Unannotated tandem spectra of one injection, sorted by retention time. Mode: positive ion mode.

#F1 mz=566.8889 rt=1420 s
328.3204, 8
311.3190, 4
310.3100, 46
300.2893, 17
283.2873, 6
282.2789, 100

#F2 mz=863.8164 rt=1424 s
563.5505, 28
325.3210, 38
308.2945, 100
307.3105, 41
299.3056, 33
282.2787, 84
281.2951, 36

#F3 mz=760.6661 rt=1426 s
401.3508, 4
384.3264, 15
361.0254, 3
352.8980, 4
301.0591, 4
300.0612, 4
299.0615, 11
226.9512, 24
216.9229, 16
195.0360, 86
184.0733, 100
167.0554, 3
158.9641, 9
125.0000, 4
116.9682, 68
91.0580, 4
90.9773, 8
86.0970, 8

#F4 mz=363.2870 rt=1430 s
363.2866, 52
321.2410, 3
226.9505, 5
158.9640, 45
90.9772, 100

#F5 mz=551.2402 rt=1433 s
551.2398, 100
92.1045, 2
91.9886, 1
81.0626, 1

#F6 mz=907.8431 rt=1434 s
589.5665, 32
325.3210, 41
308.2945, 100
307.3105, 39

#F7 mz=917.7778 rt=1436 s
917.7761, 100
826.0178, 3
661.5326, 14
617.5121, 16
363.1112, 2
323.2552, 3
100.0131, 2

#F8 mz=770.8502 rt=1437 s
362.9272, 12
294.9395, 3
226.9512, 100
158.9641, 31
90.9772, 25

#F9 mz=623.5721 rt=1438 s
605.5601, 19
587.5490, 4
341.3155, 21
325.3205, 31
324.3235, 5
324.2896, 82
323.3052, 49
308.2945, 100
308.2590, 3
307.3104, 32
306.2780, 20
305.2942, 3

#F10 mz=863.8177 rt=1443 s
580.6817, 5
563.5529, 28
417.8853, 5
348.6580, 5
325.3193, 32
308.2944, 94
307.3109, 42
299.3051, 36
282.2788, 100
281.2944, 35
277.0114, 4
268.0960, 4
164.9343, 3
160.8045, 4
130.9599, 4

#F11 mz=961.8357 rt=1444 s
705.5896, 100
661.5387, 51
339.2882, 6
323.2560, 6

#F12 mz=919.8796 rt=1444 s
645.6290, 61
619.6086, 4
381.3841, 100
364.3564, 19
117.1390, 4
100.1126, 36

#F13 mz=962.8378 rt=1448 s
706.5932, 100
705.5900, 36
662.5428, 42
661.5366, 16
323.2564, 6

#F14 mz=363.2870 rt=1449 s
363.2870, 58
321.2400, 5
226.9516, 6
158.9640, 36
90.9773, 100
89.0601, 3

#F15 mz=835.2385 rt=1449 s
776.5883, 29
731.5593, 8
652.5988, 80
420.9930, 12
417.0371, 9
375.0841, 7
361.0267, 29
360.0269, 15
359.0280, 14
358.0659, 12
357.0669, 56
356.0696, 59
355.0708, 44
346.9738, 9
345.9782, 10
344.9741, 11
302.0597, 9
301.0591, 42
300.0615, 49
299.0617, 60
287.0080, 27
285.0092, 34
241.0921, 12
240.0957, 28
239.0958, 54
225.0424, 26
184.0735, 6
168.0546, 9
167.0555, 53
149.0446, 12
146.9818, 10
117.8634, 7
97.9897, 6
92.1048, 16
91.0579, 100
86.0973, 8

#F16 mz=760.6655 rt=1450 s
384.3260, 13
352.8954, 3
301.0598, 4
299.0615, 10
239.0956, 3
226.9510, 27
216.9229, 17
184.0731, 100
167.0553, 3
158.9641, 10
124.9998, 7
116.9683, 4
90.9775, 9
86.0970, 4

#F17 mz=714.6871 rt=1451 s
415.3755, 8
414.3734, 7
403.3673, 13
386.3413, 100
385.3267, 4
238.9989, 4
105.0703, 40

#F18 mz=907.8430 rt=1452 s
589.5663, 32
325.3211, 44
308.2946, 100
307.3105, 45
226.9512, 3

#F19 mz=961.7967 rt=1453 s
705.5897, 100
661.5389, 81
339.2893, 7
323.2552, 10

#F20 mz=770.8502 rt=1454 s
362.9260, 10
226.9514, 100
158.9639, 34
90.9771, 29

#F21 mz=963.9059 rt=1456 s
707.5947, 10
706.5908, 7
663.5485, 10
662.5413, 9
645.6282, 92
381.3835, 100
364.3575, 23
117.1391, 3
100.1125, 38

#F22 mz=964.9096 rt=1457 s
900.4062, 4
890.2405, 4
663.5396, 6
646.6316, 82
645.6307, 40
602.3399, 4
422.3292, 4
420.8857, 5
382.3871, 64
381.3838, 100
365.3604, 16
364.3546, 26
323.0896, 4
226.9513, 22
158.9641, 7
107.1262, 3
100.1125, 49
92.1045, 5
90.9777, 4

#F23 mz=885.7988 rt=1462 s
885.7986, 100
629.5583, 78
585.5331, 11

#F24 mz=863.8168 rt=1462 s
589.5660, 21
325.3210, 38
308.2945, 100
307.3105, 38
282.2790, 8
281.2944, 5
195.0358, 11
116.9682, 8

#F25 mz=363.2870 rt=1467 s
363.2865, 65
321.2397, 3
226.9510, 4
158.9641, 48
90.9772, 100

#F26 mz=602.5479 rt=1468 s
602.5468, 100
580.3455, 2
330.9105, 2
296.2946, 2
283.2630, 3
262.9221, 16
262.2524, 10
194.9346, 3
106.9116, 2

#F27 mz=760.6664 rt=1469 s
401.3522, 12
384.3247, 11
352.8963, 5
301.0583, 9
299.0618, 4
226.9512, 36
216.9225, 27
184.0732, 100
167.0548, 9
158.9640, 11
92.1105, 4
91.0578, 4
90.9773, 9
86.0970, 4
80.9484, 4

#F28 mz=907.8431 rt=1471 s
589.5663, 31
325.3210, 41
308.2944, 100
307.3105, 43

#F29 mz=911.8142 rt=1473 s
911.8124, 100
629.5582, 62
611.5455, 17
417.8685, 3
311.7247, 3
93.9148, 2
92.1110, 5

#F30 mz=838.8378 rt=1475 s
430.9148, 3
362.9256, 23
294.9392, 4
226.9513, 100
206.0191, 3
158.9640, 29
90.9772, 17

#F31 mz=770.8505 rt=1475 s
362.9283, 14
226.9513, 100
184.0729, 4
158.9641, 37
90.9772, 24

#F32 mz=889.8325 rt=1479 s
659.5959, 11
589.5671, 16
325.3204, 35
310.3104, 4
308.2946, 100
307.3102, 37

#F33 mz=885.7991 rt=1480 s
885.7983, 100
629.5588, 75
585.5307, 10

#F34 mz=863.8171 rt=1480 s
633.5792, 4
589.5671, 22
325.3211, 37
308.2943, 100
307.3113, 38
299.3058, 3
282.2804, 13
195.0359, 7
116.9682, 3

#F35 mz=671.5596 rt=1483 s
671.5561, 100
388.7529, 1
388.3469, 19
387.3444, 30
386.3416, 13
372.3257, 2
367.3194, 1
339.2891, 4
123.0995, 1
122.0969, 1
106.0737, 10
105.0703, 27
83.0861, 1

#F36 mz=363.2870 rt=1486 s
363.2867, 53
321.2401, 3
226.9510, 6
158.9641, 41
90.9773, 100

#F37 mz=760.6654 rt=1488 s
692.2135, 3
602.0709, 3
401.3510, 5
384.3242, 16
352.8973, 4
301.0611, 4
300.0619, 4
299.0619, 11
226.9511, 38
216.9223, 30
184.0731, 100
167.0550, 5
158.9638, 13
91.0575, 5
90.9773, 12
86.0972, 5
80.9486, 5

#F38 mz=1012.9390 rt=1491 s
670.6113, 5
667.6126, 14
403.3679, 25
401.3519, 30
386.3414, 100
384.3272, 46
355.2984, 4
264.9221, 3
255.0158, 4
226.9511, 4
145.1004, 3
105.0703, 29

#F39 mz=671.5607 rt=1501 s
654.8444, 6
388.3472, 74
387.8648, 5
387.3441, 90
386.3400, 39
384.3276, 10
372.3244, 9
299.3346, 6
132.1635, 5
107.0775, 5
106.0737, 26
105.0703, 100
92.1108, 6

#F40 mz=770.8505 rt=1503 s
362.9276, 13
226.9513, 100
226.9287, 3
158.9640, 34
90.9773, 26

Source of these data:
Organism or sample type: Homo sapiens
MS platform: Exactive (Thermo Scientific)
Preparation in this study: Lipids extracted from cells, resuspended in chloroform/methanol 2:1; Ultimate 3000 UHPLC, Accucore C18 reverse phase column, Q Exactive Orbitrap, positive ESI, m/z 250-1800.
Study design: Human hepatoma HepG2 cells were treated with palmitate to model lipotoxicity and selective insulin resistance. Lipid profiles of untreated and palmitate-treated cells were compared by LC-MS lipidomics.
Strain: HepG2
Material: hepatoma cells
Extract: chloroform/methanol
Treatment: untreated control
Title: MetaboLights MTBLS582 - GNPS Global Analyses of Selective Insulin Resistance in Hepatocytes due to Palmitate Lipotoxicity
